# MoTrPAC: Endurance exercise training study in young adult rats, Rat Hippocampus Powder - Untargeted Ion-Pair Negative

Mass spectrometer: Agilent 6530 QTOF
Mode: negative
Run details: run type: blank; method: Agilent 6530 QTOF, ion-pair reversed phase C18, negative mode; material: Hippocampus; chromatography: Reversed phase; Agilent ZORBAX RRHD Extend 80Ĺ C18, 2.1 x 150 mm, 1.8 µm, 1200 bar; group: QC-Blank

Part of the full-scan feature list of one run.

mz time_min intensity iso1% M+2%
310.202 0.30 4.3e3 26 -
59.015 0.32 6.3e3 - -
546.989 1.02 3.7e3 - -
680.960 1.02 3.1e3 - -
440.970 1.02 2.9e3 - -
686.977 1.04 7.6e3 - -
604.971 1.04 5.7e3 - -
127.000 1.04 2.2e3 - -
1045.009 1.05 1.6e4 - -
972.983 1.05 9.6e3 - -
635.014 1.05 8.0e3 - -
59.014 1.05 4.0e3 - -
949.007 1.05 3.9e3 - -
1046.995 1.05 3.0e3 - -
1132.951 1.05 2.2e3 - -
130.944 1.05 2.2e3 - -
879.027 1.07 4.9e4 - -
141.015 1.07 2.7e4 - -
717.007 1.07 1.7e4 25 -
627.006 1.07 1.3e4 - -
726.980 1.07 1.2e4 25 49
709.007 1.07 1.2e4 - -
750.995 1.07 1.1e4 - -
791.008 1.07 1.1e4 - -
644.978 1.07 1.1e4 21 56
915.001 1.07 1.0e4 - -
873.013 1.07 9.0e3 - -
810.978 1.07 8.0e3 - -
768.967 1.07 7.6e3 - -
1014.974 1.07 6.5e3 - -
974.971 1.07 6.1e3 - -
956.987 1.07 6.0e3 - -
1038.987 1.07 6.0e3 - -
892.974 1.07 5.9e3 - -
882.006 1.07 5.8e3 - -
1056.969 1.07 5.6e3 - -
998.978 1.07 4.5e3 - -
770.965 1.07 4.2e3 - -
1178.970 1.07 4.1e3 - -
759.009 1.07 4.0e3 - -
1080.974 1.07 3.9e3 - -
564.975 1.07 3.8e3 - -
896.972 1.07 3.0e3 - -
1040.978 1.07 3.0e3 - -
1005.995 1.07 2.7e3 - -
714.946 1.07 2.6e3 - -
876.966 1.07 2.5e3 - -
732.972 1.07 2.4e3 - -
143.990 1.09 4.1e3 - -
642.979 1.09 2.6e3 - -
610.965 1.09 2.5e3 - -
766.964 1.09 2.4e3 - -
546.983 1.09 2.3e3 - -
844.951 1.09 2.3e3 - -
968.959 1.09 2.3e3 - -
628.992 1.10 4.0e3 - -
662.986 1.10 3.2e3 - -
752.982 1.10 3.2e3 - -
1037.930 1.10 3.0e3 43 -
440.968 1.10 2.4e3 - -
926.960 1.10 2.4e3 - -
992.969 1.10 2.2e3 - -
598.957 1.12 2.7e3 - -
556.970 1.12 2.5e3 - -
638.969 1.12 2.4e3 - -
580.986 1.12 2.4e3 - -
516.954 1.14 4.0e3 - -
498.984 1.17 2.3e3 - -
540.971 1.17 2.2e3 - -
116.928 1.19 4.5e3 - -
160.936 1.34 3.5e3 - -
59.014 1.42 2.7e3 - -
611.144 1.43 4.0e3 37 -
130.945 1.43 3.4e3 - -
516.953 1.75 3.5e3 - -
656.953 1.75 2.6e3 - -
505.000 1.77 2.8e3 - -
598.956 1.78 2.9e3 - -
434.949 1.87 2.4e3 - -
640.969 1.98 3.3e3 - -
482.982 1.98 3.0e3 - -
532.921 1.98 2.4e3 - -
662.987 1.98 2.1e3 - -
116.929 2.00 9.8e3 - -
463.012 2.00 7.8e3 - -
381.009 2.00 6.7e3 14 -
456.995 2.00 5.3e3 - -
299.006 2.00 4.4e3 - -
720.975 2.00 3.6e3 - -
216.854 2.02 6.4e3 - -
374.992 2.02 5.2e3 17 -
632.886 2.02 2.3e3 - -
474.968 2.03 6.4e3 - -
621.000 2.03 5.0e3 - -
476.964 2.03 2.7e3 - -
644.986 2.03 2.2e3 - -
217.003 2.05 7.3e3 - -
392.965 2.05 3.9e3 - -
562.987 2.05 3.7e3 - -
510.934 2.05 3.2e3 - -
